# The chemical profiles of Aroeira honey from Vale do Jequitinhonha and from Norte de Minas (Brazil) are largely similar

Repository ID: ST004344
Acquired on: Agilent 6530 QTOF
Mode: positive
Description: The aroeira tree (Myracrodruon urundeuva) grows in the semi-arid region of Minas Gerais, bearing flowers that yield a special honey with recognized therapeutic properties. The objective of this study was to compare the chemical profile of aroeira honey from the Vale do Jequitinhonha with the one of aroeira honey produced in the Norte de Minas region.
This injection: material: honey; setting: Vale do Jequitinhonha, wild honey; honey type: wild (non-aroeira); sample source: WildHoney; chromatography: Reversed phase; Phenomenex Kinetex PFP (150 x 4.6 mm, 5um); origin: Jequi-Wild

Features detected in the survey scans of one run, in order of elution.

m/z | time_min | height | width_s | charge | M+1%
490.160 | 3.16 | 1.3e3 | 6 | - | -
396.124 | 3.16 | 1.1e3 | 4 | - | -
508.163 | 3.16 | 9.5e2 | 6 | - | -
333.080 | 3.17 | 1.7e3 | 4 | - | -
160.101 | 3.17 | 1.6e3 | 6 | - | -
466.126 | 3.17 | 1.6e3 | 13 | - | -
249.044 | 3.17 | 1.4e3 | 4 | - | -
141.002 | 3.17 | 1.3e3 | 7 | - | -
176.965 | 3.17 | 9.5e2 | 6 | - | -
481.099 | 3.18 | 1.6e3 | 7 | - | -
358.146 | 3.18 | 1.2e3 | 10 | - | -
441.800 | 3.18 | 9.7e2 | 13 | - | -
119.087 | 3.18 | 9.4e2 | 2 | - | -
142.088 | 3.19 | 1.3e3 | 5 | - | -
143.022 | 3.19 | 1.2e3 | 3 | - | -
273.185 | 3.19 | 9.7e2 | 14 | - | -
332.979 | 3.20 | 1.3e3 | 4 | - | -
152.071 | 3.21 | 3.2e3 | 6 | - | -
805.260 | 3.21 | 1.8e3 | 5 | - | -
514.177 | 3.21 | 1.1e3 | 7 | - | -
233.065 | 3.21 | 9.7e2 | 9 | - | -
273.181 | 3.21 | 9.5e2 | 4 | - | -
349.072 | 3.21 | 9.4e2 | 4 | - | -
234.989 | 3.21 | 1.7e3 | 4 | - | -
358.151 | 3.21 | 1.3e3 | 15 | - | -
144.065 | 3.21 | 1.2e3 | 4 | - | -
412.146 | 3.21 | 1.1e3 | 7 | - | -
157.097 | 3.22 | 2.6e3 | 4 | - | -
330.155 | 3.22 | 2.1e3 | 3 | 1 | 29
112.050 | 3.22 | 2.1e3 | 4 | - | -
122.969 | 3.22 | 1.0e3 | 3 | - | -
186.113 | 3.23 | 1.8e3 | 8 | - | -
288.111 | 3.23 | 1.3e3 | 7 | - | -
250.084 | 3.23 | 1.3e3 | 6 | - | -
112.956 | 3.23 | 1.3e3 | 10 | - | -
110.956 | 3.23 | 1.2e3 | 4 | - | -
175.021 | 3.23 | 1.1e3 | 5 | - | -
136.992 | 3.23 | 1.0e3 | 9 | - | -
185.041 | 3.24 | 1.8e3 | 6 | - | -
303.151 | 3.24 | 1.7e3 | 7 | - | -
432.154 | 3.24 | 1.1e3 | 5 | - | -
212.927 | 3.24 | 1.0e3 | 4 | - | -
301.020 | 3.24 | 1.0e3 | 5 | - | -
477.141 | 3.24 | 9.7e2 | 5 | - | -
193.929 | 3.24 | 9.7e2 | 7 | - | -
120.954 | 3.25 | 1.7e3 | 23 | - | -
142.993 | 3.26 | 3.3e3 | 7 | - | -
113.964 | 3.26 | 3.2e3 | 9 | - | -
133.008 | 3.26 | 2.9e3 | 4 | - | -
329.170 | 3.26 | 1.8e3 | 8 | - | -
287.074 | 3.26 | 1.7e3 | 11 | - | -
332.984 | 3.26 | 1.7e3 | 3 | - | -
192.975 | 3.26 | 1.5e3 | 7 | - | -
279.161 | 3.26 | 1.3e3 | 6 | - | -
132.102 | 3.26 | 1.3e3 | 27 | - | -
110.068 | 3.26 | 1.2e3 | 7 | - | -
173.012 | 3.26 | 1.0e3 | 9 | - | -
441.299 | 3.26 | 9.8e2 | 10 | - | -
135.003 | 3.26 | 1.8e3 | 5 | - | -
246.131 | 3.26 | 1.5e3 | 12 | - | -
497.058 | 3.26 | 1.3e3 | 6 | - | -
130.008 | 3.26 | 1.3e3 | 8 | - | -
226.965 | 3.26 | 1.2e3 | 8 | - | -
109.944 | 3.26 | 9.6e2 | 5 | - | -
354.141 | 3.27 | 2.2e3 | 6 | - | -
205.029 | 3.27 | 2.2e3 | 5 | - | -
161.005 | 3.28 | 1.0e3 | 5 | - | -
182.036 | 3.28 | 9.8e2 | 7 | - | -
189.008 | 3.29 | 2.1e3 | 7 | - | -
100.991 | 3.29 | 2.0e3 | 6 | - | -
210.984 | 3.29 | 1.5e3 | 7 | - | -
126.067 | 3.29 | 1.4e3 | 2 | - | -
235.012 | 3.29 | 1.4e3 | 11 | - | -
222.099 | 3.29 | 1.3e3 | 8 | - | -
175.115 | 3.29 | 9.5e2 | 3 | - | -
169.009 | 3.30 | 2.0e3 | 15 | - | -
116.992 | 3.30 | 1.4e3 | 5 | - | -
497.066 | 3.30 | 1.3e3 | 4 | - | -
167.031 | 3.30 | 1.3e3 | 16 | - | -
104.009 | 3.30 | 1.3e3 | 27 | - | -
325.047 | 3.30 | 1.2e3 | 10 | - | -
128.951 | 3.31 | 2.5e3 | 14 | - | -
303.137 | 3.31 | 1.8e3 | 6 | - | -
274.090 | 3.31 | 1.3e3 | 6 | - | -
110.072 | 3.31 | 1.2e3 | 4 | - | -
156.103 | 3.31 | 1.1e3 | 10 | - | -
280.104 | 3.32 | 2.9e3 | 5 | - | -
263.075 | 3.32 | 2.9e3 | 6 | - | -
319.040 | 3.32 | 1.4e3 | 3 | - | -
254.998 | 3.32 | 1.3e3 | 4 | - | -
159.024 | 3.32 | 1.2e3 | 4 | - | -
134.893 | 3.32 | 1.1e3 | 17 | - | -
272.963 | 3.32 | 1.1e3 | 2 | - | -
261.095 | 3.32 | 2.5e3 | 4 | - | -
290.125 | 3.32 | 1.6e3 | 4 | - | -
126.970 | 3.32 | 1.4e3 | 7 | - | -
338.141 | 3.32 | 9.5e2 | 5 | - | -
210.079 | 3.33 | 2.2e3 | 5 | - | -
182.997 | 3.33 | 1.1e3 | 11 | - | -
126.090 | 3.33 | 1.1e3 | 5 | - | -
184.097 | 3.34 | 3.1e3 | 3 | - | -
490.153 | 3.34 | 3.1e3 | 8 | - | -
230.103 | 3.34 | 2.4e3 | 3 | - | -
342.151 | 3.34 | 1.9e3 | 5 | - | -
172.097 | 3.34 | 1.7e3 | 4 | - | -
142.948 | 3.34 | 1.4e3 | 12 | - | -
189.011 | 3.34 | 1.2e3 | 3 | - | -
217.069 | 3.35 | 3.5e3 | 3 | - | -
413.154 | 3.35 | 3.3e3 | 6 | - | -
354.138 | 3.35 | 1.6e3 | 6 | - | -
102.945 | 3.35 | 1.5e3 | 6 | - | -
252.109 | 3.36 | 2.1e3 | 3 | - | -
130.993 | 3.36 | 1.3e3 | 20 | - | -
363.087 | 3.37 | 3.4e3 | 9 | - | -
160.133 | 3.37 | 2.0e3 | 2 | - | -
216.979 | 3.37 | 1.9e3 | 10 | - | -
460.159 | 3.37 | 1.4e3 | 6 | - | -
185.042 | 3.37 | 1.3e3 | 11 | - | -
181.087 | 3.37 | 1.3e3 | 3 | - | -
141.002 | 3.37 | 1.1e3 | 4 | - | -
382.140 | 3.37 | 3.1e3 | 3 | - | -
304.103 | 3.37 | 3.0e3 | 5 | - | -
286.092 | 3.37 | 2.9e3 | 6 | - | -
377.104 | 3.37 | 2.8e3 | 5 | - | -
270.098 | 3.37 | 2.5e3 | 5 | - | -
450.160 | 3.37 | 2.4e3 | 4 | - | -
432.152 | 3.37 | 2.2e3 | 6 | - | -
464.174 | 3.37 | 2.1e3 | 3 | - | -
511.159 | 3.37 | 2.1e3 | 4 | - | -
196.097 | 3.37 | 2.1e3 | 4 | - | -
507.119 | 3.37 | 2.0e3 | 4 | - | -
300.145 | 3.37 | 1.9e3 | 5 | - | -
231.084 | 3.37 | 1.9e3 | 7 | - | -
422.165 | 3.37 | 1.9e3 | 3 | - | -
493.149 | 3.37 | 1.9e3 | 4 | - | -
390.139 | 3.37 | 1.7e3 | 7 | - | -
634.194 | 3.37 | 1.7e3 | 5 | - | -
348.164 | 3.37 | 1.5e3 | 3 | - | -
318.154 | 3.37 | 1.5e3 | 4 | - | -
128.043 | 3.37 | 1.4e3 | 7 | - | -
340.140 | 3.37 | 1.4e3 | 4 | - | -
186.972 | 3.37 | 1.4e3 | 4 | - | -
506.186 | 3.37 | 1.3e3 | 4 | - | -
453.100 | 3.37 | 1.3e3 | 5 | - | -
395.112 | 3.37 | 1.3e3 | 6 | - | -
499.101 | 3.37 | 1.3e3 | 5 | - | -
376.159 | 3.37 | 1.3e3 | 7 | - | -
310.091 | 3.37 | 1.3e3 | 3 | - | -
344.171 | 3.37 | 1.2e3 | 4 | - | -
406.171 | 3.37 | 1.2e3 | 7 | - | -
144.066 | 3.37 | 1.2e3 | 3 | - | -
112.087 | 3.37 | 1.2e3 | 3 | - | -
404.158 | 3.37 | 1.2e3 | 7 | - | -
515.084 | 3.37 | 1.2e3 | 3 | - | -
431.167 | 3.37 | 1.1e3 | 4 | - | -
241.074 | 3.37 | 1.1e3 | 7 | - | -
335.005 | 3.37 | 1.1e3 | 5 | - | -
398.199 | 3.37 | 1.0e3 | 3 | - | -
449.127 | 3.37 | 9.9e2 | 5 | - | -
101.024 | 3.37 | 9.9e2 | 8 | - | -
383.146 | 3.38 | 3.9e3 | 3 | - | -
363.090 | 3.38 | 3.7e3 | 10 | - | -
522.219 | 3.38 | 3.5e3 | 3 | 1 | 32
392.192 | 3.38 | 3.4e3 | 4 | - | -
472.144 | 3.38 | 3.4e3 | 5 | - | -
689.209 | 3.38 | 3.2e3 | 4 | - | -
240.019 | 3.38 | 3.2e3 | 4 | - | -
172.061 | 3.38 | 3.1e3 | 3 | - | -
184.060 | 3.38 | 2.9e3 | 4 | - | -
374.180 | 3.38 | 2.8e3 | 3 | - | -
180.065 | 3.38 | 2.7e3 | 2 | - | -
627.163 | 3.38 | 2.6e3 | 2 | - | -
526.108 | 3.38 | 2.6e3 | 3 | - | -
454.201 | 3.38 | 2.5e3 | 3 | - | -
228.087 | 3.38 | 2.5e3 | 3 | - | -
374.145 | 3.38 | 2.5e3 | 3 | - | -
126.056 | 3.38 | 2.4e3 | 4 | - | -
150.079 | 3.38 | 2.3e3 | 2 | - | -
437.192 | 3.38 | 2.2e3 | 5 | - | -
468.171 | 3.38 | 2.2e3 | 5 | - | -
393.138 | 3.38 | 2.1e3 | 4 | - | -
300.042 | 3.38 | 2.1e3 | 3 | - | -
451.145 | 3.38 | 2.1e3 | 4 | - | -
510.147 | 3.38 | 1.9e3 | 3 | - | -
214.107 | 3.38 | 1.8e3 | 7 | - | -
263.077 | 3.38 | 1.8e3 | 3 | - | -
174.115 | 3.38 | 1.8e3 | 3 | - | -
382.000 | 3.38 | 1.7e3 | 4 | - | -
414.140 | 3.38 | 1.7e3 | 5 | - | -
599.183 | 3.38 | 1.7e3 | 3 | - | -
319.040 | 3.38 | 1.6e3 | 4 | - | -
134.062 | 3.38 | 1.6e3 | 3 | - | -
418.137 | 3.38 | 1.5e3 | 4 | - | -
481.105 | 3.38 | 1.5e3 | 4 | - | -
328.013 | 3.38 | 1.5e3 | 3 | - | -
421.133 | 3.38 | 1.5e3 | 4 | - | -
520.202 | 3.38 | 1.5e3 | 3 | - | -
643.130 | 3.38 | 1.4e3 | 2 | - | -
514.180 | 3.38 | 1.4e3 | 5 | - | -
270.134 | 3.38 | 1.4e3 | 4 | - | -
333.115 | 3.38 | 1.4e3 | 3 | - | -
123.046 | 3.38 | 1.4e3 | 6 | - | -
310.131 | 3.38 | 1.4e3 | 4 | - | -
443.128 | 3.38 | 1.3e3 | 3 | - | -
166.050 | 3.38 | 1.3e3 | 5 | - | -
333.077 | 3.38 | 1.3e3 | 5 | - | -
473.141 | 3.38 | 1.2e3 | 4 | - | -
381.186 | 3.38 | 1.2e3 | 4 | - | -
246.131 | 3.38 | 1.1e3 | 6 | - | -
326.126 | 3.38 | 1.1e3 | 10 | - | -
299.071 | 3.38 | 1.1e3 | 4 | - | -
332.134 | 3.38 | 1.0e3 | 4 | - | -
246.036 | 3.38 | 9.7e2 | 2 | - | -
332.102 | 3.38 | 9.7e2 | 9 | - | -
180.102 | 3.38 | 9.7e2 | 3 | - | -
336.068 | 3.39 | 3.7e3 | 3 | - | -
358.151 | 3.39 | 3.4e3 | 3 | - | -
317.087 | 3.39 | 2.7e3 | 4 | - | -
167.997 | 3.39 | 2.5e3 | 3 | - | -
510.114 | 3.39 | 2.4e3 | 2 | - | -
351.177 | 3.39 | 2.2e3 | 4 | - | -
316.012 | 3.39 | 2.2e3 | 2 | - | -
302.075 | 3.39 | 2.1e3 | 2 | - | -
346.021 | 3.39 | 2.1e3 | 3 | - | -
504.207 | 3.39 | 2.0e3 | 4 | - | -
140.003 | 3.39 | 2.0e3 | 2 | - | -
428.027 | 3.39 | 1.7e3 | 4 | - | -
275.133 | 3.39 | 1.7e3 | 2 | - | -
346.112 | 3.39 | 1.6e3 | 6 | - | -
489.123 | 3.39 | 1.6e3 | 4 | - | -
492.206 | 3.39 | 1.5e3 | 3 | - | -
122.060 | 3.39 | 1.5e3 | 5 | - | -
313.138 | 3.39 | 1.4e3 | 6 | - | -
430.172 | 3.39 | 1.4e3 | 4 | - | -
554.243 | 3.39 | 1.3e3 | 3 | - | -
430.134 | 3.39 | 1.3e3 | 6 | - | -
316.141 | 3.39 | 1.2e3 | 4 | - | -
512.121 | 3.39 | 1.2e3 | 2 | - | -
220.059 | 3.39 | 1.1e3 | 5 | - | -
286.055 | 3.39 | 1.0e3 | 4 | - | -
370.110 | 3.39 | 1.0e3 | 5 | - | -
454.134 | 3.39 | 9.9e2 | 5 | - | -
300.141 | 3.39 | 9.7e2 | 4 | - | -
135.044 | 3.39 | 9.5e2 | 10 | - | -
398.156 | 3.40 | 3.0e3 | 4 | - | -
315.155 | 3.40 | 2.6e3 | 7 | - | -
152.071 | 3.40 | 2.0e3 | 5 | - | -
338.128 | 3.40 | 1.7e3 | 3 | - | -
346.151 | 3.40 | 1.7e3 | 7 | - | -
128.108 | 3.40 | 1.6e3 | 6 | - | -
326.086 | 3.40 | 1.2e3 | 7 | - | -
150.055 | 3.40 | 9.9e2 | 9 | - | -
158.155 | 3.41 | 1.5e3 | 3 | - | -
470.125 | 3.41 | 1.2e3 | 5 | - | -
200.127 | 3.41 | 1.0e3 | 6 | - | -
247.080 | 3.42 | 3.4e3 | 4 | - | -
109.944 | 3.42 | 2.0e3 | 4 | - | -
140.107 | 3.42 | 1.8e3 | 6 | - | -
169.037 | 3.42 | 1.4e3 | 3 | - | -
180.976 | 3.42 | 1.0e3 | 8 | - | -
122.097 | 3.43 | 2.5e3 | 4 | - | -
270.967 | 3.43 | 1.2e3 | 15 | - | -
128.984 | 3.43 | 1.0e3 | 4 | - | -
382.148 | 3.44 | 2.0e3 | 18 | - | -
303.105 | 3.44 | 1.5e3 | 5 | - | -
241.026 | 3.44 | 1.4e3 | 6 | - | -
207.032 | 3.44 | 1.2e3 | 8 | - | -
256.991 | 3.44 | 9.9e2 | 3 | - | -
140.958 | 3.46 | 1.8e3 | 34 | - | -
104.009 | 3.46 | 1.3e3 | 20 | - | -
298.115 | 3.47 | 1.6e3 | 22 | - | -
415.077 | 3.47 | 1.5e3 | 5 | - | -
362.114 | 3.47 | 1.4e3 | 11 | - | -
102.128 | 3.47 | 1.2e3 | 23 | - | -
166.961 | 3.47 | 1.2e3 | 5 | - | -
309.125 | 3.47 | 1.1e3 | 14 | - | -
218.932 | 3.47 | 9.6e2 | 13 | - | -
109.102 | 3.48 | 1.2e3 | 6 | - | -
445.796 | 3.48 | 1.1e3 | 30 | - | -
245.066 | 3.48 | 2.3e3 | 11 | - | -
141.000 | 3.48 | 1.2e3 | 4 | - | -
106.974 | 3.48 | 1.1e3 | 6 | - | -
111.047 | 3.48 | 9.9e2 | 6 | - | -
219.048 | 3.49 | 2.9e3 | 39 | - | -
116.070 | 3.49 | 1.6e3 | 14 | - | -
254.997 | 3.49 | 1.4e3 | 7 | - | -
179.069 | 3.49 | 1.0e3 | 4 | - | -
201.009 | 3.49 | 9.7e2 | 14 | - | -
114.970 | 3.50 | 1.1e3 | 36 | - | -
136.062 | 3.51 | 1.6e3 | 18 | - | -
146.083 | 3.51 | 1.3e3 | 6 | - | -
102.944 | 3.51 | 1.2e3 | 11 | - | -
415.082 | 3.51 | 1.2e3 | 7 | - | -
144.982 | 3.51 | 1.0e3 | 11 | - | -
161.060 | 3.52 | 1.9e3 | 10 | - | -
280.099 | 3.53 | 1.2e3 | 7 | - | -
186.971 | 3.53 | 1.2e3 | 4 | - | -
287.074 | 3.53 | 1.2e3 | 9 | - | -
497.062 | 3.53 | 1.1e3 | 4 | - | -
136.043 | 3.53 | 1.0e3 | 3 | - | -
381.092 | 3.54 | 2.6e3 | 23 | - | -
265.024 | 3.54 | 2.1e3 | 37 | - | -
258.108 | 3.54 | 1.5e3 | 4 | - | -
241.029 | 3.54 | 1.3e3 | 6 | - | -
289.090 | 3.54 | 1.2e3 | 30 | - | -
180.974 | 3.54 | 1.1e3 | 5 | - | -
216.981 | 3.54 | 1.0e3 | 4 | - | -
174.992 | 3.55 | 2.6e3 | 26 | - | -
196.953 | 3.55 | 1.3e3 | 9 | - | -
113.000 | 3.55 | 1.1e3 | 11 | - | -
141.958 | 3.56 | 1.1e3 | 10 | - | -
236.148 | 3.56 | 1.1e3 | 4 | - | -
311.141 | 3.57 | 1.1e3 | 12 | - | -
231.084 | 3.57 | 1.1e3 | 15 | - | -
122.056 | 3.57 | 1.0e3 | 12 | - | -
312.143 | 3.58 | 2.3e3 | 10 | - | -
332.987 | 3.58 | 1.4e3 | 18 | - | -
241.032 | 3.59 | 1.5e3 | 5 | - | -
441.298 | 3.59 | 1.3e3 | 14 | - | -
112.956 | 3.59 | 1.4e3 | 15 | - | -
174.970 | 3.59 | 1.0e3 | 13 | - | -
106.970 | 3.60 | 1.0e3 | 8 | - | -
353.303 | 3.61 | 1.3e3 | 30 | - | -
254.997 | 3.61 | 1.1e3 | 6 | - | -
121.030 | 3.62 | 2.8e3 | 13 | - | -
297.242 | 3.62 | 2.3e3 | 3 | - | -
150.114 | 3.62 | 1.5e3 | 9 | - | -
122.966 | 3.62 | 1.5e3 | 16 | - | -
303.145 | 3.62 | 1.1e3 | 4 | - | -
125.928 | 3.62 | 9.6e2 | 5 | - | -
149.062 | 3.63 | 1.6e3 | 6 | - | -
280.105 | 3.63 | 1.4e3 | 10 | - | -
111.045 | 3.63 | 1.3e3 | 42 | - | -
122.096 | 3.64 | 2.6e3 | 6 | - | -
204.056 | 3.64 | 1.6e3 | 24 | - | -
235.014 | 3.64 | 1.3e3 | 16 | - | -
132.004 | 3.64 | 9.5e2 | 20 | - | -
114.061 | 3.64 | 1.8e3 | 20 | - | -
245.070 | 3.64 | 1.4e3 | 3 | - | -
146.080 | 3.64 | 1.2e3 | 15 | - | -
142.050 | 3.66 | 1.8e3 | 12 | - | -
100.957 | 3.66 | 1.4e3 | 7 | - | -
116.932 | 3.66 | 1.1e3 | 13 | - | -
179.070 | 3.66 | 1.1e3 | 8 | - | -
296.075 | 3.67 | 3.4e3 | 11 | - | -
330.056 | 3.67 | 1.8e3 | 10 | - | -
140.957 | 3.67 | 1.7e3 | 15 | - | -
167.033 | 3.67 | 1.5e3 | 25 | - | -
316.093 | 3.67 | 1.3e3 | 13 | - | -
192.067 | 3.68 | 1.7e3 | 10 | - | -
236.150 | 3.68 | 1.4e3 | 10 | - | -
342.145 | 3.68 | 1.4e3 | 7 | - | -
309.122 | 3.68 | 9.9e2 | 15 | - | -
419.316 | 3.68 | 9.9e2 | 16 | - | -
257.086 | 3.69 | 1.2e3 | 13 | - | -
180.978 | 3.69 | 1.0e3 | 8 | - | -
437.125 | 3.69 | 1.7e3 | 6 | - | -
465.120 | 3.69 | 1.6e3 | 16 | - | -
241.028 | 3.69 | 1.4e3 | 4 | - | -
297.238 | 3.69 | 1.1e3 | 5 | - | -
336.068 | 3.69 | 1.1e3 | 10 | - | -
247.078 | 3.70 | 1.6e3 | 8 | - | -
305.076 | 3.70 | 1.2e3 | 8 | - | -
441.297 | 3.70 | 1.2e3 | 6 | - | -
393.139 | 3.70 | 1.1e3 | 9 | - | -
127.073 | 3.71 | 1.3e3 | 12 | - | -
159.025 | 3.71 | 1.2e3 | 9 | - | -
363.086 | 3.71 | 1.0e3 | 6 | - | -
141.959 | 3.71 | 1.0e3 | 10 | - | -
170.996 | 3.72 | 1.8e3 | 14 | - | -
280.099 | 3.72 | 1.1e3 | 4 | - | -
286.962 | 3.72 | 9.4e2 | 16 | - | -
128.071 | 3.73 | 1.5e3 | 12 | - | -
509.148 | 3.73 | 1.0e3 | 12 | - | -
245.069 | 3.73 | 1.0e3 | 4 | - | -
382.149 | 3.74 | 1.5e3 | 8 | - | -
185.042 | 3.74 | 9.5e2 | 17 | - | -
263.080 | 3.74 | 9.5e2 | 3 | - | -
345.063 | 3.75 | 2.4e3 | 10 | - | -
312.139 | 3.75 | 1.4e3 | 3 | - | -
258.111 | 3.75 | 1.2e3 | 6 | - | -
115.930 | 3.75 | 9.5e2 | 6 | - | -
102.943 | 3.75 | 1.3e3 | 3 | - | -
124.964 | 3.75 | 1.1e3 | 8 | - | -
298.113 | 3.75 | 9.4e2 | 6 | - | -
234.150 | 3.76 | 1.9e3 | 33 | - | -
144.103 | 3.77 | 1.3e3 | 8 | - | -
149.062 | 3.79 | 1.7e3 | 14 | - | -
122.965 | 3.79 | 1.6e3 | 5 | - | -
122.097 | 3.80 | 2.3e3 | 4 | - | -
245.074 | 3.80 | 1.3e3 | 4 | - | -
394.298 | 3.80 | 9.7e2 | 7 | - | -
125.929 | 3.80 | 1.3e3 | 2 | - | -
255.268 | 3.80 | 1.2e3 | 7 | - | -
144.982 | 3.80 | 1.1e3 | 17 | - | -
121.029 | 3.81 | 2.4e3 | 5 | - | -
330.159 | 3.81 | 1.5e3 | 7 | - | -
313.176 | 3.81 | 1.1e3 | 14 | - | -
215.140 | 3.81 | 1.1e3 | 14 | - | -
152.068 | 3.82 | 1.3e3 | 4 | - | -
